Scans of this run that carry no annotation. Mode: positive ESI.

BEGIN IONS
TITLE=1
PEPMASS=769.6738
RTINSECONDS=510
164.984 7
179.000 12
180.980 12
182.996 3
194.995 16
195.995 3
196.977 5
197.011 19
198.990 13
210.990 9
213.006 22
214.986 14
216.999 4
229.000 20
230.000 4
232.996 5
247.012 6
769.674 100
END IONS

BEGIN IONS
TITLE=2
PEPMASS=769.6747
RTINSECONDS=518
164.984 10
179.001 27
180.980 18
194.996 29
195.997 8
196.975 11
197.011 41
198.011 7
198.991 27
199.990 6
210.990 17
213.007 42
214.009 8
214.985 20
229.001 33
230.000 8
247.011 13
769.675 100
END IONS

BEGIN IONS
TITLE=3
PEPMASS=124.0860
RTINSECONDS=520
83.052 2
124.085 100
END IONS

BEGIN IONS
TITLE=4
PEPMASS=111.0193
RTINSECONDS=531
78.997 7
83.054 8
87.957 9
88.004 27
89.001 13
97.009 100
98.004 14
100.066 3
106.014 90
107.012 15
109.018 5
END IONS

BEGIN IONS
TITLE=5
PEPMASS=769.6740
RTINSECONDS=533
164.985 12
179.000 20
180.980 13
182.996 6
194.995 28
195.995 7
196.976 11
197.010 30
198.012 6
198.992 21
210.989 13
213.006 40
214.984 19
229.001 35
230.003 7
232.996 7
247.012 11
769.675 100
END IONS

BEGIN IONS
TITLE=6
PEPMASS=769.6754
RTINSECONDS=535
164.984 12
179.000 22
180.979 18
194.995 34
195.996 7
196.974 13
197.011 41
198.012 5
198.991 21
210.991 16
213.006 43
214.007 6
214.985 22
216.997 7
229.002 35
230.002 6
247.011 11
769.675 100
END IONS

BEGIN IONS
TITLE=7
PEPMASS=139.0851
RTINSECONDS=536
79.018 5
80.058 7
94.031 5
107.058 7
109.073 15
110.083 5
116.968 6
119.963 7
121.069 9
125.047 5
139.084 100
END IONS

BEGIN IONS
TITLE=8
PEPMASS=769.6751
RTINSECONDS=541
164.984 5
179.000 11
180.980 8
182.997 3
194.996 14
196.976 6
197.011 19
198.012 3
198.990 11
210.991 8
213.006 17
214.007 3
214.986 11
229.002 19
230.002 3
232.996 3
247.012 6
769.675 100
END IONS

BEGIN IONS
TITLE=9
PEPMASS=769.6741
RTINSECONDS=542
164.984 4
179.001 10
180.979 6
182.994 2
194.995 14
195.996 3
196.975 5
197.011 19
198.010 3
198.990 10
210.990 6
213.007 17
214.005 3
214.986 10
229.001 16
230.001 3
247.011 6
769.675 100
END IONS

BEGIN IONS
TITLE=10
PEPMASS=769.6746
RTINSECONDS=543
164.985 8
179.001 12
180.979 11
182.994 5
194.996 21
196.977 7
197.012 27
198.010 6
198.991 13
210.990 12
213.006 30
214.006 5
214.986 18
229.001 27
230.001 5
232.996 5
247.011 10
769.674 100
END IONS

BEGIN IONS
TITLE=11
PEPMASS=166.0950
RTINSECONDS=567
80.050 7
96.063 11
105.032 8
107.044 6
108.077 7
119.858 10
120.078 81
123.071 9
124.087 46
125.069 18
125.149 4
131.060 6
135.055 8
139.116 6
145.074 9
148.082 8
149.079 9
166.098 100
END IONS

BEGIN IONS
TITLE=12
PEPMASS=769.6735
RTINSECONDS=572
164.985 11
179.002 14
180.979 8
194.995 22
195.995 6
196.977 9
197.011 28
198.990 17
210.991 11
213.006 27
214.007 7
214.986 19
215.985 6
229.001 31
230.000 7
232.994 8
247.012 8
769.676 100
END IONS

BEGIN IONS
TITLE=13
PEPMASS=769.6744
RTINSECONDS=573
164.985 12
179.001 24
180.980 18
182.995 7
194.995 32
195.994 9
196.977 13
197.011 48
198.016 7
198.991 33
210.990 17
213.006 46
214.005 8
214.985 27
229.001 44
230.002 8
247.010 10
769.674 100
END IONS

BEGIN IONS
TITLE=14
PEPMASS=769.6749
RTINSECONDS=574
164.984 4
179.001 9
180.980 8
182.994 3
194.994 15
196.976 6
197.011 22
198.011 5
198.991 9
210.989 7
213.006 16
214.004 3
214.987 10
229.002 15
230.003 4
232.994 3
247.011 6
769.675 100
END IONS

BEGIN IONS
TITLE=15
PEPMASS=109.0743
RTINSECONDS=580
98.947 8
109.074 100
END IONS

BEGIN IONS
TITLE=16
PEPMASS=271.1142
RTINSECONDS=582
166.115 88
186.220 69
245.138 100
252.852 92
254.239 100
END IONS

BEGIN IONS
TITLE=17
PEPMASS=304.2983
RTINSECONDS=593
86.096 8
90.970 8
91.053 39
92.057 7
92.982 7
111.114 8
182.082 8
212.238 17
239.112 6
242.076 5
263.075 6
287.118 6
290.186 4
302.308 34
304.302 100
END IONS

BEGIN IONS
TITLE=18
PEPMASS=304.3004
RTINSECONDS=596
88.076 6
91.053 28
105.066 5
107.068 3
145.121 6
177.084 5
212.240 8
231.126 4
263.890 6
301.009 6
302.303 24
304.303 100
END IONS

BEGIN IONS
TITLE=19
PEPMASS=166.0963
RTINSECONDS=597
83.064 8
84.046 7
95.059 9
107.056 5
108.071 9
118.060 8
120.073 18
121.084 6
124.065 5
124.087 68
125.080 19
139.127 7
148.081 7
149.100 6
166.099 100
END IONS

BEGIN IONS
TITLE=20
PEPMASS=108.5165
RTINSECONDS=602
83.998 11
86.006 6
87.003 9
88.000 26
88.026 8
88.046 6
88.941 6
89.001 5
93.956 5
95.007 7
96.009 29
97.009 88
98.012 44
101.013 11
105.013 8
105.031 9
106.014 100
107.009 20
END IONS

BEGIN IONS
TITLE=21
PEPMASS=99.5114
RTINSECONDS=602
78.999 6
88.003 31
89.002 9
97.009 100
98.006 13
END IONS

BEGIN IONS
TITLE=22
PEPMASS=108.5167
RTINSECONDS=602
77.997 4
78.994 5
84.002 4
86.006 6
86.021 3
87.003 100
88.003 18
91.943 3
95.011 8
96.008 89
97.010 38
98.012 36
100.921 5
101.013 4
104.040 4
105.014 11
106.014 15
107.008 3
END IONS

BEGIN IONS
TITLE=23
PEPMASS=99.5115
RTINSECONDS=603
87.004 9
88.003 38
89.001 9
90.947 3
96.005 5
97.009 100
97.128 2
98.007 16
END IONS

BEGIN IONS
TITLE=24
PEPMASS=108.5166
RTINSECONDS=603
77.997 6
85.005 4
86.005 9
87.003 100
95.010 6
95.029 2
96.008 75
97.009 4
98.013 7
105.014 14
END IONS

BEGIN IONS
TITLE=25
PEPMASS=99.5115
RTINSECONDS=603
74.937 3
77.998 5
78.995 4
79.018 2
87.003 61
88.004 40
88.999 4
89.861 3
90.949 7
91.009 3
92.948 5
96.008 60
97.008 100
98.005 25
END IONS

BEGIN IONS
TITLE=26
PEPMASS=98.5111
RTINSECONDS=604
77.998 10
79.017 5
86.007 3
87.003 98
88.004 7
88.021 3
90.947 9
95.011 8
96.008 100
97.009 20
END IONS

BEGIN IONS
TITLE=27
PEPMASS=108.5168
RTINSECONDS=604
77.998 7
86.006 8
87.003 100
95.008 4
96.008 77
99.947 3
105.013 8
END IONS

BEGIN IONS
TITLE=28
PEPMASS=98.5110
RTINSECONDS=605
77.998 7
79.017 3
86.006 5
87.003 100
88.004 5
90.946 2
95.012 6
96.008 84
97.008 12
END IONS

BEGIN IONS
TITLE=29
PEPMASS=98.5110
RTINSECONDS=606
77.998 6
86.005 5
87.003 100
88.003 4
90.946 5
95.010 4
96.008 88
97.009 4
END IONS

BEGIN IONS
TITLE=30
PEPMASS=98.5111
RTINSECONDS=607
77.998 4
86.005 5
87.003 100
88.005 3
90.946 5
95.012 3
96.008 83
97.009 5
END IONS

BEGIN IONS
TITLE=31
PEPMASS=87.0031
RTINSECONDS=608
77.002 31
80.006 26
87.002 100
END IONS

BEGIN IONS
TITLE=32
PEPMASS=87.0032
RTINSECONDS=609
75.008 15
77.003 11
87.002 100
END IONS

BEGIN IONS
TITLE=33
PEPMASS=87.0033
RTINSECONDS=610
85.001 57
87.004 100
END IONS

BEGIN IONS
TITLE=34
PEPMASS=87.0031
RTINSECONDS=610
82.413 44
87.003 100
END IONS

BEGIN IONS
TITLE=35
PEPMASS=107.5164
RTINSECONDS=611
75.008 5
76.999 10
84.014 11
86.005 100
87.003 11
88.929 3
89.057 6
89.941 3
91.010 4
93.021 5
95.010 53
96.007 11
97.952 7
100.939 4
104.015 10
END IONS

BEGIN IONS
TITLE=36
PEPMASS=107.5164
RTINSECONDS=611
75.005 4
77.000 10
81.033 5
84.015 6
86.006 100
87.002 57
88.004 7
88.927 4
88.950 4
89.006 8
90.945 9
93.019 20
95.011 95
96.007 43
98.011 8
104.014 5
105.015 5
END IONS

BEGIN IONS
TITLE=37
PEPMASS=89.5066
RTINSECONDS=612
77.998 5
86.005 10
87.003 100
END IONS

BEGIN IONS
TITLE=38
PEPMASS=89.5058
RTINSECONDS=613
77.998 7
86.005 9
87.003 100
END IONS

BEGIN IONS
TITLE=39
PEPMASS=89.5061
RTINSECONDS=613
77.998 3
86.005 9
87.003 100
END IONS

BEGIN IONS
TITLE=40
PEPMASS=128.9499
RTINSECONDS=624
87.051 12
88.008 17
88.964 11
102.008 10
112.991 12
113.961 6
114.021 14
118.963 5
121.952 13
128.947 100
END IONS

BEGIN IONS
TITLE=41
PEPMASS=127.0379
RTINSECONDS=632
83.085 6
84.958 38
98.960 7
104.953 6
109.030 11
114.040 8
120.980 10
127.037 100
END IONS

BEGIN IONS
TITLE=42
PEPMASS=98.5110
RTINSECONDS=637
77.995 8
82.995 8
87.004 100
90.948 19
95.008 10
96.010 84
END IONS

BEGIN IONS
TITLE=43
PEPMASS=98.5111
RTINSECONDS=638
77.997 12
86.005 7
87.003 42
87.118 4
88.022 16
90.946 16
96.008 100
END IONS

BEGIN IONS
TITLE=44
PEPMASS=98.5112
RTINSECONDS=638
77.998 16
82.009 7
82.999 8
86.007 10
87.003 96
87.037 7
88.004 6
88.952 6
90.947 11
95.011 15
96.008 100
96.122 5
END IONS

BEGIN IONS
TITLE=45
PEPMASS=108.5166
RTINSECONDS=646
77.994 6
86.004 15
87.004 100
95.007 10
95.977 7
96.009 57
106.028 7
END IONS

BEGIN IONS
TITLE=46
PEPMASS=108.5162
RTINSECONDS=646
86.007 7
87.004 96
95.011 11
96.008 100
100.941 5
END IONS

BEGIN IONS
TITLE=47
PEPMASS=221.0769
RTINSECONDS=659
108.908 7
111.091 6
119.084 8
140.919 9
162.065 8
177.934 8
186.936 5
187.057 9
188.000 8
188.110 10
189.012 8
196.917 7
197.022 9
199.058 9
200.981 9
202.130 7
211.019 7
221.077 100
END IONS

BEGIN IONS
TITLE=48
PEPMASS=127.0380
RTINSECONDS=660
81.040 8
84.957 30
102.969 14
103.971 7
108.046 13
109.030 21
109.101 8
110.976 12
120.981 7
127.036 100
END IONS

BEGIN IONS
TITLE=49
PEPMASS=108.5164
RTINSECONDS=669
87.003 100
90.987 7
95.012 8
96.009 76
97.950 5
105.015 15
106.015 7
END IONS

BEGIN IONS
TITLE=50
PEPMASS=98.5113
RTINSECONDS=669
78.002 16
86.006 14
87.002 100
88.014 8
96.008 25
END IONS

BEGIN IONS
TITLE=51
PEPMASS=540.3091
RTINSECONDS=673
86.092 32
155.117 17
165.088 15
200.136 26
215.142 100
216.139 19
226.116 15
228.134 30
303.114 15
318.198 14
325.023 14
339.121 16
357.651 15
417.740 45
418.243 15
486.932 14
498.179 15
507.492 45
END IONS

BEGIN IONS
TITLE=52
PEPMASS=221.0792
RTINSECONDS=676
86.059 10
86.094 13
105.030 14
107.074 10
113.963 14
120.081 11
126.083 12
138.930 8
149.016 9
177.982 9
178.107 10
180.134 13
187.149 12
200.973 7
211.046 15
216.967 10
219.087 10
221.080 100
END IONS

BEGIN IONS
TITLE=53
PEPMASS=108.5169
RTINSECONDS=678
77.998 21
86.007 5
87.003 100
95.972 6
96.009 93
105.016 13
END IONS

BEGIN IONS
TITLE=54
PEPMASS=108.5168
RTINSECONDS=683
77.997 14
86.006 27
87.003 100
87.088 12
87.104 9
90.899 8
95.011 21
95.965 12
96.009 81
99.948 6
105.014 13
END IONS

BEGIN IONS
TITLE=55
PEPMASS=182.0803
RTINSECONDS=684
95.968 11
97.965 14
106.938 11
113.962 22
138.066 15
139.091 11
141.960 12
142.037 12
146.030 12
153.135 23
155.111 12
159.966 89
160.052 12
165.009 14
165.102 15
166.069 13
168.061 12
182.082 100
END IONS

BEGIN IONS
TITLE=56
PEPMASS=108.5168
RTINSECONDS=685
87.003 100
87.944 6
94.005 7
96.009 70
97.024 9
105.010 7
END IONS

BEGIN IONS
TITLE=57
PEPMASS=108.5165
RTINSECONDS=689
77.999 9
87.004 58
95.008 3
96.009 100
98.010 15
END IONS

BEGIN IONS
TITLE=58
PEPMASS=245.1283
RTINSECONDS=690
88.075 11
98.050 16
120.079 100
122.027 10
124.088 18
125.070 9
154.071 40
156.062 12
160.112 12
168.827 20
171.966 12
172.111 10
174.101 14
181.093 16
224.090 19
225.040 11
226.229 11
245.130 65
END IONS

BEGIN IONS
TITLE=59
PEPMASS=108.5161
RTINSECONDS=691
86.006 3
87.003 100
96.008 81
98.013 10
END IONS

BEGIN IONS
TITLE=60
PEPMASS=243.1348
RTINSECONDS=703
84.080 14
91.055 11
112.068 7
113.033 10
113.101 11
129.102 6
141.103 15
153.115 7
168.097 5
181.165 8
210.094 7
211.119 10
214.060 5
217.134 20
220.116 9
225.159 24
226.184 8
243.135 100
END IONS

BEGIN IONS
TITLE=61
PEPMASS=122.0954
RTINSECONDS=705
105.069 100
122.097 22
END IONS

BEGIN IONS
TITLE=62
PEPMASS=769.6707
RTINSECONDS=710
164.988 4
179.002 12
180.982 12
181.980 3
194.994 12
196.974 10
197.010 14
198.012 6
198.991 10
210.991 3
213.006 20
214.985 9
215.986 3
229.000 18
230.002 5
231.027 4
232.989 4
769.672 100
END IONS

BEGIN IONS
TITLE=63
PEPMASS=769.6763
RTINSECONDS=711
162.969 4
164.986 8
178.962 5
179.000 11
180.978 10
194.997 13
196.974 12
197.013 24
198.991 16
210.990 9
213.005 16
214.983 10
215.997 4
229.002 18
231.007 7
232.996 5
247.011 7
769.676 100
END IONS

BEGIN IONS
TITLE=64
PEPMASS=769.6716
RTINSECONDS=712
164.983 13
178.999 26
180.976 15
194.994 47
196.002 7
196.972 9
197.011 40
198.991 25
210.989 19
213.007 35
214.006 7
214.988 12
216.987 6
229.001 38
230.002 6
233.004 5
247.010 12
769.673 100
END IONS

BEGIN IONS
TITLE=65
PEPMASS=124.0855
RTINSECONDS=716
95.048 6
104.964 6
106.072 4
116.974 11
124.086 100
END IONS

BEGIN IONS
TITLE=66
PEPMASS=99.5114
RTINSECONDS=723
88.002 21
88.503 10
97.008 100
98.006 24
99.511 38
END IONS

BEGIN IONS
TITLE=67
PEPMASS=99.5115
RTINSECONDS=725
74.937 10
78.998 8
88.002 46
89.000 13
92.944 8
93.999 7
97.009 100
97.120 8
98.007 20
END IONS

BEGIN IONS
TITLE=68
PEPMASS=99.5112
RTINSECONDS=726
88.004 52
89.003 9
97.008 100
97.077 12
98.006 62
END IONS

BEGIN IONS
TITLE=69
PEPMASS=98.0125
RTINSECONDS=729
74.997 29
78.997 10
87.003 98
88.004 100
93.005 29
96.006 31
98.013 98
END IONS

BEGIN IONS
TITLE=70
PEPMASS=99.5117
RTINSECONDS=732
79.017 26
87.001 29
88.003 11
88.031 14
89.001 22
90.945 8
96.008 45
97.008 100
97.027 16
98.007 21
END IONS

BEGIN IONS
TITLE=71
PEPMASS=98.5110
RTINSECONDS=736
87.004 98
88.005 6
88.023 13
96.008 100
97.009 19
END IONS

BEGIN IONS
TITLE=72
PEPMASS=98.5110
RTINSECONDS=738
77.995 16
79.002 8
87.003 100
87.121 7
88.022 13
96.008 85
96.132 4
97.010 6
END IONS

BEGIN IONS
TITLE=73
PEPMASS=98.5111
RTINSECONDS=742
87.003 100
87.093 9
87.934 11
88.028 16
90.955 8
96.006 58
97.009 9
END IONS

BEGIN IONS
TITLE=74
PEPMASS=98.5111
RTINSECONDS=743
79.016 9
87.004 100
88.003 9
88.023 21
88.950 8
88.999 7
95.016 9
96.010 62
96.124 4
END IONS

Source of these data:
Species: Escherichia coli
Acquired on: maXis 4G
Preparation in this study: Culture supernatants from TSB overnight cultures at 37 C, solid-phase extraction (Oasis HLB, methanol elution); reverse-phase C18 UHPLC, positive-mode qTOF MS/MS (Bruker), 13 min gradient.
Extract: solid-phase extraction, methanol eluate
Medium: tryptic soy broth
Material: culture supernatant
Data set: AMG Bloom Attack
Tags: bacteria, cultures, bloom
Repository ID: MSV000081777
